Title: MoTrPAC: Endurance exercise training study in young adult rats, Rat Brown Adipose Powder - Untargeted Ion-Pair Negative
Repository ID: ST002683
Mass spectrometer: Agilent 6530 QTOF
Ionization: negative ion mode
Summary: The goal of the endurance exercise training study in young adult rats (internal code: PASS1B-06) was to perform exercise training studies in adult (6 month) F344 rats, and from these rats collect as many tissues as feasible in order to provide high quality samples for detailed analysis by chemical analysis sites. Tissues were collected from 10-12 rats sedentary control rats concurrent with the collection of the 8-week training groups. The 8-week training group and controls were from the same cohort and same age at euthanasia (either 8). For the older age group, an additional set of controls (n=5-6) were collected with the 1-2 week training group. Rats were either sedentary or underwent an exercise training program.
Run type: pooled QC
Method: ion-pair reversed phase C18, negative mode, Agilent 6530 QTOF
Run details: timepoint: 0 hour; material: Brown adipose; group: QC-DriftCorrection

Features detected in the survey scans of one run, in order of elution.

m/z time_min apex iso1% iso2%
585.008 4.69 2.3e3 - -
524.086 4.69 2.3e3 - -
346.056 4.69 2.3e3 - -
525.092 4.69 2.2e3 - -
447.087 4.69 2.2e3 - -
509.122 4.71 4.8e3 41 -
527.094 4.71 3.8e3 - -
478.051 4.71 2.8e3 - -
103.921 4.71 2.6e3 - -
454.998 4.71 2.4e3 - -
339.923 4.71 2.3e3 - -
398.982 4.79 5.6e3 - -
363.926 4.79 2.2e3 - -
141.017 4.86 1.1e4 - -
434.952 4.86 3.1e3 - -
199.852 4.86 2.9e3 - -
394.961 4.87 2.6e3 - -
476.961 4.87 2.3e3 - -
318.975 4.89 2.4e3 - -
383.115 4.92 4.2e3 - -
412.934 4.92 3.2e3 - -
492.947 4.94 2.8e3 - -
585.073 4.94 2.2e3 - -
365.919 4.96 9.9e3 25 -
975.207 4.96 7.3e3 40 -
236.972 4.96 5.9e3 28 -
645.090 4.96 4.9e3 28 -
660.054 4.96 3.5e3 35 -
410.940 4.96 3.0e3 - -
569.103 4.97 1.2e4 22 -
392.965 4.97 5.6e3 - -
997.190 4.97 4.3e3 - -
603.042 4.97 3.7e3 - -
627.018 4.97 3.3e3 42 -
286.061 4.97 2.6e3 - -
494.937 4.97 2.4e3 - -
523.908 4.97 2.3e3 - -
605.910 4.97 2.2e3 - -
657.947 4.99 2.2e3 - -
232.870 5.01 3.6e3 - -
623.884 5.02 2.3e3 57 -
611.924 5.02 2.3e3 - -
347.946 5.04 4.9e3 - -
492.942 5.04 2.6e3 - -
413.983 5.04 2.2e3 - -
531.920 5.09 2.5e3 - -
289.883 5.11 3.2e3 - -
118.925 5.12 4.3e3 - -
249.978 5.14 1.0e4 - -
381.009 5.14 4.3e3 - -
455.995 5.14 3.2e3 - -
463.019 5.14 2.7e3 - -
517.140 5.16 3.8e3 - -
525.004 5.16 2.6e3 - -
573.969 5.16 2.5e3 - -
447.060 5.17 4.2e3 38 -
576.939 5.17 2.3e3 - -
340.995 5.19 3.3e3 - -
274.104 5.19 2.5e3 - -
422.998 5.21 3.0e3 - -
416.980 5.21 2.9e3 - -
299.006 5.22 7.2e3 - -
449.918 5.22 2.9e3 - -
574.951 5.24 2.3e3 - -
189.957 5.26 5.0e3 - -
491.964 5.26 2.5e3 - -
292.992 5.26 2.4e3 - -
447.922 5.27 5.6e3 - -
368.924 5.27 3.1e3 - -
373.992 5.27 2.6e3 - -
331.981 5.27 2.4e3 - -
562.988 5.27 2.2e3 - -
467.035 5.29 1.1e4 20 -
891.113 5.29 7.2e3 23 -
529.925 5.29 4.9e3 - -
557.986 5.29 4.0e3 - -
913.095 5.29 2.7e3 - -
544.979 5.31 1.0e4 29 15
543.021 5.31 5.7e3 21 -
560.993 5.31 3.2e3 - -
625.024 5.31 3.2e3 - -
549.037 5.31 3.0e3 - -
579.970 5.31 2.7e3 - -
558.989 5.31 2.5e3 - -
679.193 5.32 1.0e4 27 -
580.983 5.32 2.3e3 - -
353.963 5.32 2.2e3 - -
566.959 5.34 2.7e3 - -
593.949 5.34 2.7e3 - -
462.928 5.34 2.4e3 - -
251.974 5.36 4.4e3 - -
779.118 5.36 3.3e3 - -
462.924 5.36 2.3e3 - -
415.063 5.37 6.4e3 - -
432.983 5.37 4.9e3 - -
367.915 5.37 4.0e3 - -
491.049 5.37 3.9e3 - -
415.980 5.39 2.3e3 - -
681.205 5.41 2.4e3 - -
334.977 5.41 2.3e3 - -
375.022 5.42 3.7e3 - -
135.030 5.44 7.9e3 - -
241.012 5.44 4.8e3 - -
250.976 5.44 3.2e3 - -
195.052 5.44 2.5e3 - -
1122.959 5.46 1.1e4 - -
1023.981 5.46 5.1e3 - -
201.958 5.46 3.9e3 - -
293.018 5.47 3.5e3 - -
247.964 5.47 3.3e3 - -
267.935 5.49 7.6e3 17 -
504.935 5.49 3.5e3 - -
841.246 5.51 5.7e3 38 26
544.146 5.51 3.4e3 35 -
366.926 5.51 2.2e3 - -
422.931 5.52 5.1e3 - -
546.162 5.52 2.9e3 - -
445.991 5.54 9.3e3 - -
453.010 5.54 6.1e3 - -
467.974 5.54 4.6e3 - -
412.954 5.54 4.0e3 - -
355.961 5.54 3.4e3 - -
865.093 5.54 3.3e3 - -
668.989 5.54 2.8e3 - -
543.958 5.54 2.7e3 - -
468.981 5.54 2.6e3 - -
541.117 5.54 2.2e3 - -
443.891 5.54 2.2e3 - -
599.995 5.56 1.1e4 - -
388.979 5.56 9.4e3 - -
371.007 5.56 7.3e3 - -
560.178 5.56 7.0e3 37 -
431.030 5.56 6.5e3 - -
102.976 5.56 5.9e3 - -
386.979 5.56 5.7e3 - -
645.052 5.56 5.4e3 - -
385.971 5.56 4.8e3 - -
403.981 5.56 4.5e3 - -
621.976 5.56 3.8e3 59 -
651.067 5.56 3.5e3 - -
603.002 5.56 3.3e3 - -
437.044 5.56 3.2e3 - -
442.072 5.56 3.2e3 - -
470.983 5.56 2.8e3 - -
503.941 5.56 2.6e3 - -
578.188 5.56 2.5e3 - -
549.976 5.56 2.5e3 - -
421.937 5.56 2.4e3 - -
390.974 5.57 5.2e3 - -
558.162 5.57 4.2e3 - -
214.989 5.57 2.9e3 - -
258.980 5.57 2.9e3 - -
410.956 5.57 2.8e3 - -
241.082 5.57 2.3e3 - -
414.036 5.57 2.2e3 - -
318.999 5.57 2.2e3 - -
576.172 5.59 3.4e3 - -
465.065 5.59 3.0e3 - -
363.921 5.59 2.6e3 - -
232.976 5.61 7.0e3 - -
362.291 5.61 4.4e3 - -
517.976 5.61 3.6e3 - -
103.921 5.61 3.0e3 - -
146.046 5.61 2.6e3 - -
390.980 5.62 5.0e3 - -
479.915 5.62 3.6e3 - -
485.032 5.62 3.4e3 - -
433.177 5.62 2.7e3 - -
130.945 5.64 8.9e3 - -
363.974 5.64 8.8e3 17 -
286.949 5.64 3.4e3 - -
345.961 5.64 2.5e3 - -
385.957 5.64 2.4e3 - -
427.964 5.64 2.4e3 - -
521.956 5.64 2.4e3 - -
404.940 5.64 2.4e3 - -
500.909 5.64 2.3e3 - -
611.917 5.64 2.3e3 - -
344.920 5.64 2.3e3 - -
239.035 5.64 2.2e3 - -
449.975 5.66 1.0e4 - -
303.953 5.66 9.6e3 25 -
399.939 5.66 7.9e3 - -
402.946 5.66 5.4e3 - -
445.979 5.66 4.5e3 - -
648.199 5.66 4.4e3 - -
342.925 5.66 4.3e3 - -
100.934 5.66 4.3e3 - -
288.951 5.66 3.5e3 - -
317.969 5.66 3.4e3 - -
202.929 5.66 3.2e3 - -
290.947 5.66 2.9e3 - -
189.004 5.66 2.8e3 - -
518.889 5.66 2.6e3 - -
273.943 5.66 2.6e3 - -
431.962 5.66 2.4e3 - -
677.939 5.66 2.4e3 - -
466.977 5.66 2.3e3 - -
580.969 5.66 2.3e3 - -
595.938 5.67 8.0e3 42 20
